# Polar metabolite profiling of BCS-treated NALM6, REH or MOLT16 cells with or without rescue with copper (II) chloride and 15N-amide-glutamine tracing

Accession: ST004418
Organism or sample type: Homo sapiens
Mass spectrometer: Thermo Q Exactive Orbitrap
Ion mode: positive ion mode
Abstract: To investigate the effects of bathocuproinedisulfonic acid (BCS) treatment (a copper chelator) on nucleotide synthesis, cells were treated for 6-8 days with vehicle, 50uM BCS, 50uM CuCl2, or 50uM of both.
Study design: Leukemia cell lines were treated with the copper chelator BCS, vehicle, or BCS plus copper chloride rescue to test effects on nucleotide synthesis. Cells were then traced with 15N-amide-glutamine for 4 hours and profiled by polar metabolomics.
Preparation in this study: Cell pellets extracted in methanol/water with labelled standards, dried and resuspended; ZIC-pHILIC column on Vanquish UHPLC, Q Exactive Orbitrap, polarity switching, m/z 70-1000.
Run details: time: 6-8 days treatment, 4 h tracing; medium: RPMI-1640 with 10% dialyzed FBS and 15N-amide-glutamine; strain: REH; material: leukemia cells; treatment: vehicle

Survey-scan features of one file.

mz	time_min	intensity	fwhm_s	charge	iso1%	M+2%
277.102	11.91	5.2e5	16	1	13	-
289.066	11.91	1.6e5	27	-	-	-
259.092	11.91	1.6e5	16	-	-	-
193.009	11.91	1.4e5	19	-	-	-
82.014	11.91	1.4e5	19	-	-	-
269.037	11.91	1.4e5	16	-	-	-
590.089	11.91	1.1e5	15	-	-	-
124.041	11.91	9.8e4	9	-	-	-
194.030	11.91	6.8e4	9	-	-	-
123.041	11.94	8.5e5	19	1	14	18
195.026	11.94	6.8e5	15	1	11	17
344.058	11.94	2.5e5	18	-	-	-
404.021	11.94	2.1e5	16	-	-	-
236.051	11.94	1.8e5	13	-	-	-
203.151	11.94	1.4e5	19	-	-	-
213.036	11.94	1.1e5	9	-	-	-
274.040	11.94	8.7e4	15	-	-	-
337.076	11.96	2.3e5	107	-	-	-
454.096	11.96	1.5e5	13	-	-	-
593.080	11.96	1.5e5	13	-	-	-
360.032	11.96	1.0e5	13	-	-	-
151.097	11.96	8.9e4	458	-	-	-
211.003	11.96	7.1e4	9	-	-	-
144.066	11.99	8.4e5	70	1	6	-
164.067	11.99	7.2e5	19	1	10	14
115.039	11.99	1.5e5	45	-	-	-
411.124	11.99	1.2e5	15	-	-	-
136.040	11.99	9.7e4	56	-	-	-
746.096	12.01	1.5e5	22	-	-	-
117.114	12.01	8.6e4	16	-	-	-
410.030	12.01	7.0e4	9	-	-	-
245.076	12.04	3.5e5	13	-	-	-
180.078	12.04	1.1e5	21	-	-	-
706.365	12.04	7.7e4	19	-	-	-
281.139	12.04	7.5e4	98	-	-	-
263.087	12.06	8.5e5	13	1	11	-
706.222	12.06	6.9e4	57	-	-	-
249.071	12.09	5.7e5	13	-	-	-
180.079	12.09	1.0e5	21	-	-	-
198.149	12.09	8.9e4	498	-	-	-
427.086	12.09	8.0e4	25	-	-	-
428.083	12.11	3.5e5	21	-	-	-
162.083	12.11	7.9e4	33	-	-	-
717.977	12.14	2.2e5	17	1	29	-
180.081	12.14	1.3e5	8	-	-	-
739.960	12.14	9.9e4	14	-	-	-
164.081	12.14	9.9e4	51	-	-	-
127.059	12.14	7.1e4	48	-	-	-
529.924	12.16	1.2e5	18	-	-	-
142.939	12.16	1.0e5	18	-	-	-
570.950	12.16	9.7e4	15	-	-	-
564.945	12.16	9.1e4	15	-	-	-
162.069	12.16	6.7e4	24	-	-	-
447.022	12.19	2.2e5	34	-	-	-
444.031	12.19	1.8e5	23	-	-	-
523.972	12.19	1.8e5	17	-	-	-
525.953	12.19	1.1e5	20	-	-	-
398.091	12.19	9.5e4	138	-	-	-
622.933	12.19	8.8e4	11	-	-	-
617.819	12.19	8.5e4	35	2	95	-
565.995	12.19	8.2e4	29	-	-	-
991.909	12.19	7.7e4	9	-	-	-
206.083	12.19	7.7e4	68	-	-	-
502.003	12.21	7.6e5	17	-	-	-
524.970	12.21	5.5e5	15	1	24	14
506.943	12.21	4.8e5	15	-	-	-
547.973	12.21	4.6e5	15	-	-	-
97.029	12.21	1.8e5	17	-	-	-
97.027	12.21	1.5e5	17	-	-	-
992.909	12.21	1.1e5	12	-	-	-
566.977	12.21	1.1e5	12	-	-	-
416.985	12.21	9.0e4	29	-	-	-
562.965	12.21	7.1e4	17	-	-	-
243.026	12.26	1.5e5	20	-	-	-
617.945	12.26	1.1e5	18	2	42	-
423.032	12.26	7.2e4	12	-	-	-
320.060	12.29	7.2e5	14	1	11	-
384.076	12.29	4.8e5	20	1	13	-
417.969	12.29	3.4e5	18	-	-	-
439.938	12.29	1.8e5	18	-	-	-
310.008	12.29	1.4e5	15	-	-	-
127.039	12.29	8.8e4	27	-	-	-
176.995	12.29	8.7e4	15	-	-	-
225.016	12.29	8.1e4	20	-	-	-
305.060	12.29	7.9e4	12	-	-	-
389.032	12.31	1.5e5	18	-	-	-
401.102	12.31	1.2e5	15	-	-	-
292.981	12.31	9.4e4	17	-	-	-
618.195	12.31	9.3e4	30	-	-	-
301.065	12.31	8.4e4	18	-	-	-
699.964	12.31	8.0e4	11	-	-	-
618.070	12.34	1.1e5	51	-	-	-
356.081	12.34	1.1e5	21	-	-	-
341.002	12.36	5.2e5	20	1	7	-
297.056	12.36	3.8e5	15	1	18	-
256.030	12.36	2.7e5	15	-	-	-
406.058	12.36	1.4e5	56	-	-	-
230.990	12.36	8.2e4	15	-	-	-
315.066	12.36	7.6e4	15	-	-	-
245.040	12.36	6.8e4	18	-	-	-
322.991	12.39	7.6e5	18	1	10	-
362.984	12.39	2.9e5	18	-	-	-
261.993	12.39	6.8e4	12	-	-	-
283.063	12.39	6.7e4	59	-	-	-
363.066	12.41	2.9e5	14	1	16	-
236.998	12.41	1.2e5	18	-	-	-
396.076	12.41	1.2e5	35	-	-	-
384.966	12.41	9.1e4	30	-	-	-
362.082	12.44	9.3e4	15	-	-	-
609.076	12.44	8.7e4	14	-	-	-
484.989	12.49	6.0e5	17	-	-	-
371.012	12.49	9.1e4	18	-	-	-
529.083	12.49	6.9e4	30	-	-	-
507.955	12.51	7.4e5	20	1	26	12
483.992	12.51	6.1e5	18	-	-	-
506.958	12.51	3.5e5	20	-	-	-
529.938	12.51	1.4e5	39	-	-	-
185.092	12.54	7.6e5	6	-	-	-
505.070	12.54	6.9e5	8	-	-	-
164.103	12.54	4.4e5	8	-	-	-
232.081	12.54	4.3e5	8	-	-	-
84.045	12.54	4.1e5	6	-	-	-
365.081	12.54	3.3e5	6	-	-	-
278.086	12.54	3.1e5	6	1	13	-
333.085	12.54	3.1e5	6	-	-	-
505.959	12.54	2.5e5	18	-	-	-
250.092	12.54	2.4e5	6	-	-	-
364.097	12.54	2.1e5	8	-	-	-
294.081	12.54	1.8e5	6	-	-	-
133.061	12.54	1.6e5	9	-	-	-
232.093	12.54	1.2e5	11	-	-	-
353.002	12.54	8.4e4	20	-	-	-
129.066	12.54	8.2e4	17	-	-	-
132.102	12.54	7.1e4	171	-	-	-
284.059	12.59	2.5e5	57	-	-	-
548.986	12.59	1.2e5	14	-	-	-
342.042	12.59	1.2e5	18	-	-	-
266.050	12.61	1.3e5	17	-	-	-
249.024	12.61	9.3e4	15	-	-	-
640.043	12.61	8.8e4	17	-	-	-
148.074	12.64	5.2e5	6	-	-	-
248.040	12.64	2.9e5	15	-	-	-
400.087	12.64	1.7e5	15	-	-	-
271.005	12.64	1.3e5	14	-	-	-
286.979	12.64	6.9e4	12	-	-	-
306.092	12.66	7.2e5	12	1	8	-
328.074	12.66	7.0e5	12	-	-	-
710.217	12.66	4.5e5	73	-	-	-
263.087	12.66	3.1e5	17	-	-	-
383.021	12.66	2.8e5	17	1	15	-
378.065	12.66	1.8e5	21	-	-	-
344.048	12.66	1.4e5	14	-	-	-
710.646	12.66	1.4e5	82	-	-	-
307.088	12.66	1.3e5	12	-	-	-
710.789	12.66	7.7e4	74	-	-	-
361.039	12.69	3.3e5	17	-	-	-
709.644	12.69	1.6e5	59	-	-	-
329.070	12.69	1.1e5	12	-	-	-
827.753	12.69	1.0e5	15	-	-	-
180.079	12.69	7.4e4	47	-	-	-
710.074	12.71	5.1e5	51	-	-	-
189.160	12.71	4.0e5	18	1	9	-
827.920	12.71	2.3e5	24	3	147	-
362.036	12.71	1.9e5	15	-	-	-
710.503	12.71	1.9e5	59	-	-	-
345.049	12.71	1.2e5	18	-	-	-
232.042	12.71	8.4e4	24	-	-	-
176.140	12.71	7.4e4	21	-	-	-
243.965	12.74	7.4e5	17	1	7	-
710.360	12.74	2.8e5	59	-	-	-
993.704	12.74	2.4e5	56	-	-	-
994.105	12.74	1.5e5	44	-	-	-
320.000	12.74	1.0e5	18	-	-	-
573.047	12.74	8.7e4	20	-	-	-
392.081	12.74	6.9e4	18	-	-	-
424.101	12.76	6.6e5	12	1	17	-
359.057	12.76	2.7e5	50	-	-	-
828.088	12.76	2.4e5	27	3	122	-
464.940	12.76	1.5e5	18	-	-	-
234.077	12.76	1.4e5	23	-	-	-
259.938	12.76	1.1e5	18	-	-	-
304.023	12.76	1.1e5	18	-	-	-
993.103	12.76	8.9e4	45	-	-	-
407.042	12.79	2.6e5	32	1	14	-
993.304	12.79	2.2e5	29	1	53	-
284.991	12.79	2.0e5	17	-	-	-
453.955	12.79	9.9e4	26	-	-	-
343.026	12.79	9.0e4	24	-	-	-
483.973	12.79	8.4e4	15	-	-	-
994.505	12.79	6.9e4	61	-	-	-
709.931	12.81	5.1e5	51	-	-	-
709.788	12.81	4.1e5	36	-	-	-
333.092	12.81	3.5e5	15	1	13	-
480.098	12.81	3.3e5	18	1	21	-
402.086	12.81	2.8e5	33	1	13	-
369.248	12.81	1.6e5	24	-	-	-
302.242	12.84	1.3e5	268	-	-	-
463.071	12.84	1.1e5	20	-	-	-
828.920	12.84	1.1e5	9	-	-	-
407.984	12.84	1.1e5	23	-	-	-
116.071	12.86	7.7e5	20	1	5	-
440.942	12.86	1.9e5	12	-	-	-
258.109	12.86	1.3e5	9	-	-	-
397.087	12.86	8.5e4	26	-	-	-
231.097	12.86	7.0e4	9	-	-	-
993.504	12.89	2.5e5	57	-	-	-
115.087	12.89	1.8e5	18	-	-	-
485.054	12.89	1.7e5	18	1	21	-
334.076	12.92	7.2e5	14	1	11	-
993.905	12.92	2.1e5	39	-	-	-
621.190	12.92	1.8e5	71	-	-	-
321.044	12.92	1.1e5	39	-	-	-
621.565	12.94	1.8e5	65	-	-	-
511.093	12.94	7.1e4	26	-	-	-
446.094	13.02	1.6e5	18	-	-	-
536.008	13.04	1.3e5	23	1	24	-
621.691	13.07	1.4e5	54	-	-	-
180.972	13.07	1.1e5	27	-	-	-
253.103	13.09	4.8e5	36	1	10	-
162.962	13.09	2.3e5	30	-	-	-
119.090	13.09	7.8e4	489	-	-	-
339.054	13.12	1.1e5	17	-	-	-
548.960	13.17	3.0e5	18	1	36	24
523.999	13.19	6.3e5	18	1	24	19
545.966	13.19	2.2e5	20	1	39	45
621.315	13.19	2.0e5	70	2	50	-
421.108	13.19	1.2e5	15	-	-	-
406.005	13.19	8.4e4	15	-	-	-
243.157	13.19	7.2e4	20	-	-	-
345.044	13.22	5.7e5	15	1	13	-
589.984	13.22	2.3e5	18	1	27	21
566.967	13.22	1.5e5	18	-	-	-
386.071	13.22	1.3e5	17	-	-	-
317.049	13.22	1.3e5	14	-	-	-
482.114	13.22	1.1e5	15	-	-	-
599.065	13.22	1.1e5	14	-	-	-
570.938	13.22	8.9e4	20	-	-	-
565.985	13.22	8.8e4	18	-	-	-
621.941	13.22	8.7e4	24	-	-	-
327.033	13.22	7.9e4	17	-	-	-
171.029	13.22	7.7e4	18	-	-	-
153.018	13.22	6.9e4	14	-	-	-
401.010	13.24	5.1e5	17	1	15	7
586.993	13.24	1.3e5	20	1	48	32
155.048	13.24	8.0e4	53	-	-	-
563.975	13.24	7.8e4	17	-	-	-
358.076	13.27	7.4e4	17	-	-	-
621.440	13.29	2.2e5	79	-	-	-
407.019	13.29	1.7e5	18	-	-	-
184.944	13.29	1.4e5	32	-	-	-
347.071	13.32	6.2e5	15	1	12	-
161.129	13.32	4.9e5	23	1	8	-
369.052	13.32	1.6e5	15	-	-	-
144.102	13.40	2.4e5	21	-	-	-
520.105	13.42	6.9e4	17	-	-	-
366.065	13.47	8.0e5	18	1	13	-
331.028	13.47	1.4e5	17	-	-	-
386.995	13.47	6.8e4	17	-	-	-
371.021	13.52	4.5e5	18	1	14	-
393.003	13.52	1.4e5	17	-	-	-
348.055	13.52	9.6e4	20	-	-	-
443.094	13.57	9.2e4	40	-	-	-
234.982	13.70	1.9e5	15	-	-	-
172.982	13.73	7.8e4	23	-	-	-
138.092	13.78	9.2e4	496	-	-	-
347.071	13.85	2.2e5	15	-	-	-
714.806	13.88	8.7e4	24	-	-	-
166.050	13.91	8.5e4	14	-	-	-
388.021	13.93	3.0e5	21	1	17	-
474.085	13.93	1.7e5	53	-	-	-
555.145	13.93	1.5e5	14	-	-	-
422.035	13.93	1.4e5	15	-	-	-
501.156	13.93	1.3e5	12	-	-	-
344.035	13.93	1.3e5	14	-	-	-
709.089	13.93	1.2e5	14	-	-	-
621.064	13.93	1.0e5	14	-	-	-
322.091	13.93	8.9e4	14	-	-	-
313.142	13.93	7.8e4	425	-	-	-
401.048	13.93	7.4e4	14	-	-	-
393.289	13.93	7.2e4	444	-	-	-
160.133	13.93	6.7e4	459	-	-	-
246.181	13.95	7.4e5	18	1	14	-
276.070	13.95	7.2e5	14	1	12	-
194.045	13.95	6.8e5	14	1	9	-
212.056	13.95	5.5e5	14	1	10	-
286.055	13.95	4.8e5	15	1	16	-
258.060	13.95	3.9e5	14	1	12	-
687.106	13.95	3.8e5	12	1	20	-
380.128	13.95	3.0e5	12	1	14	-
441.134	13.95	2.2e5	12	1	18	-
660.171	13.95	2.1e5	11	1	28	-
73.902	13.95	2.1e5	9	-	-	-
382.014	13.95	1.6e5	20	-	-	-
425.139	13.95	1.0e5	12	-	-	-
339.102	13.95	8.0e4	12	-	-	-
222.040	13.95	7.9e4	14	-	-	-
156.029	13.95	7.1e4	17	-	-	-
348.073	13.95	6.8e4	15	-	-	-
129.018	13.95	6.7e4	20	-	-	-
122.097	13.98	4.1e5	274	-	-	-
476.196	13.98	3.6e5	11	1	15	-
385.071	13.98	1.9e5	15	1	29	-
468.181	13.98	1.8e5	11	1	18	-
681.096	13.98	1.6e5	11	1	26	-
240.050	13.98	1.5e5	12	-	-	-
464.004	13.98	1.2e5	17	-	-	-
84.044	13.98	1.2e5	14	-	-	-
407.053	13.98	1.2e5	17	-	-	-
176.034	13.98	1.1e5	15	-	-	-
714.556	13.98	1.0e5	21	3	104	-
400.052	13.98	9.2e4	12	-	-	-
138.019	13.98	7.1e4	12	-	-	-
426.050	13.98	7.0e4	14	-	-	-
143.155	14.00	8.2e4	458	-	-	-
994.303	14.00	7.6e4	21	-	-	-
410.003	14.00	6.9e4	17	-	-	-
90.095	14.03	1.3e5	20	-	-	-
111.092	14.06	2.9e5	570	-	-	-
136.100	14.06	1.2e5	20	-	-	-
129.103	14.06	1.1e5	43	-	-	-
403.995	14.06	7.9e4	17	-	-	-
84.081	14.06	7.5e4	24	-	-	-
779.514	14.06	6.7e4	20	-	-	-
714.639	14.08	9.4e4	37	-	-	-
403.047	14.08	9.2e4	23	-	-	-
154.130	14.08	8.3e4	18	-	-	-
154.124	14.11	2.5e5	21	-	-	-
137.117	14.11	1.3e5	20	-	-	-
199.091	14.16	1.6e5	20	-	-	-
177.109	14.16	1.3e5	18	-	-	-
70.065	14.39	8.2e4	6	-	-	-
175.110	14.44	2.0e5	30	-	-	-
582.949	14.44	7.5e4	20	-	-	-
88.076	14.46	5.6e5	6	-	-	-
70.065	14.46	2.1e5	6	-	-	-
144.928	14.46	1.7e5	38	-	-	-
580.954	14.46	8.6e4	17	-	-	-
828.587	14.46	7.4e4	46	-	-	-
558.985	14.46	7.1e4	17	-	-	-
384.294	14.46	6.7e4	444	-	-	-
128.954	14.49	6.6e5	26	-	-	-
138.105	14.49	1.3e5	8	-	-	-
371.020	14.49	1.3e5	20	-	-	-
366.065	14.51	1.9e5	21	1	18	-
175.180	14.51	1.5e5	30	-	-	-
710.359	14.51	1.3e5	24	-	-	-
560.979	14.51	7.1e4	17	-	-	-
142.948	14.51	7.1e4	277	-	-	-
88.076	14.54	6.1e5	21	-	-	-
185.118	14.56	1.6e5	6	-	-	-
128.954	14.59	6.7e5	8	-	-	-
175.111	14.59	4.4e5	21	-	-	-
621.565	14.59	1.4e5	11	-	-	-
994.103	14.59	8.9e4	21	-	-	-
175.134	14.59	8.5e4	20	-	-	-
235.056	14.59	6.9e4	21	-	-	-
130.098	14.61	6.2e5	26	1	7	-
177.123	14.61	2.3e5	24	-	-	-
167.104	14.61	2.1e5	26	-	-	-
315.173	14.61	1.7e5	323	-	-	-
185.135	14.61	1.4e5	23	-	-	-
238.115	14.61	9.8e4	20	-	-	-
197.101	14.64	7.9e5	23	1	6	-
138.106	14.64	2.1e5	23	-	-	-
175.059	14.64	1.8e5	14	-	-	-
229.091	14.64	1.7e5	18	-	-	-
253.096	14.64	1.5e5	21	-	-	-
75.076	14.64	1.1e5	14	-	-	-
187.132	14.64	1.0e5	24	-	-	-
122.085	14.64	8.5e4	23	-	-	-
175.127	14.66	4.4e5	27	-	-	-
184.130	14.66	4.0e5	24	-	-	-
207.109	14.66	3.2e5	23	-	-	-
70.065	14.66	3.1e5	12	-	-	-
185.136	14.66	1.8e5	24	-	-	-
175.056	14.66	1.6e5	15	-	-	-
309.226	14.66	1.1e5	490	-	-	-
157.109	14.66	1.1e5	24	-	-	-
827.919	14.66	8.5e4	17	-	-	-
428.035	14.66	6.7e4	14	-	-	-
158.093	14.69	8.4e5	24	1	7	-
219.083	14.69	3.8e5	21	-	-	-
175.125	14.69	2.7e5	23	-	-	-
116.071	14.69	2.2e5	32	-	-	-
175.129	14.69	2.0e5	24	-	-	-
327.007	14.69	1.3e5	503	-	-	-
186.134	14.69	1.3e5	20	-	-	-
993.903	14.69	1.0e5	38	-	-	-
175.132	14.69	7.4e4	29	-	-	-
185.119	14.71	1.8e5	24	-	-	-
175.181	14.71	1.7e5	23	-	-	-
179.091	14.71	1.0e5	20	-	-	-
219.109	14.71	7.4e4	15	-	-	-
135.102	14.71	6.9e4	433	-	-	-
185.139	14.71	6.8e4	12	-	-	-
119.086	14.74	3.2e5	332	-	-	-
70.065	14.77	2.8e5	12	-	-	-
621.690	14.79	8.9e4	8	-	-	-
175.113	14.82	2.8e5	14	-	-	-
391.959	14.82	7.4e4	240	-	-	-
